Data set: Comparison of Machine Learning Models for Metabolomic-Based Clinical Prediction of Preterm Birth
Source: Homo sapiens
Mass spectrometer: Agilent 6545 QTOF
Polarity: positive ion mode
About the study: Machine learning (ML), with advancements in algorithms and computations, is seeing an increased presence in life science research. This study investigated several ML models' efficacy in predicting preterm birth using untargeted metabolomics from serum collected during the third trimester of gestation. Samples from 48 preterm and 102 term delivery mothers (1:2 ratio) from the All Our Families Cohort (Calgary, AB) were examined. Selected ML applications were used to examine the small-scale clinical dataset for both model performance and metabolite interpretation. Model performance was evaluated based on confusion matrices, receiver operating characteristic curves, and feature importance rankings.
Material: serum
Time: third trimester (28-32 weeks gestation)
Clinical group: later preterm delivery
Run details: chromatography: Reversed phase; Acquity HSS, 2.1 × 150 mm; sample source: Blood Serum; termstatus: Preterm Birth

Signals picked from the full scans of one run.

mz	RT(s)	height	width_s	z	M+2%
117.038	177	1.4e4	4	-	-
279.074	177	1.0e4	4	1	-
231.083	181	1.4e4	4	1	-
187.094	181	6.1e4	4	1	1
185.042	181	2.4e4	3	1	-
171.062	181	7.3e3	5	-	-
226.105	182	7.2e3	5	1	-
232.154	183	3.8e4	4	1	-
239.138	183	1.0e4	4	1	-
171.099	184	6.7e3	3	1	-
268.115	185	1.4e4	4	1	-
181.072	185	6.3e4	3	1	3
316.128	185	9.5e3	10	1	-
431.225	185	1.8e4	3	1	2
301.125	186	8.4e3	3	-	-
166.084	186	8.5e3	9	1	-
197.078	187	1.0e4	3	1	-
231.170	188	3.6e4	3	1	1
157.084	188	2.2e5	4	1	-
243.084	188	1.8e4	3	1	-
300.134	190	2.0e6	6	1	2
212.118	190	1.6e4	3	1	-
195.111	191	1.4e5	4	1	-
185.042	191	1.3e4	4	1	-
213.073	192	7.0e3	4	1	-
207.110	193	1.5e4	3	1	-
215.088	195	2.1e4	3	1	-
239.139	195	7.8e3	4	1	-
187.094	196	2.8e5	3	1	1
169.083	196	9.6e3	3	1	-
181.083	200	6.7e3	6	-	-
195.073	200	1.1e4	3	1	-
305.146	201	1.1e4	5	1	-
207.061	201	7.6e3	3	1	-
185.078	202	2.6e4	3	1	-
268.117	202	1.3e4	8	1	-
367.149	202	9.9e3	5	1	-
224.089	203	5.9e4	3	-	-
215.089	203	2.4e4	3	1	-
197.078	203	2.6e4	3	1	-
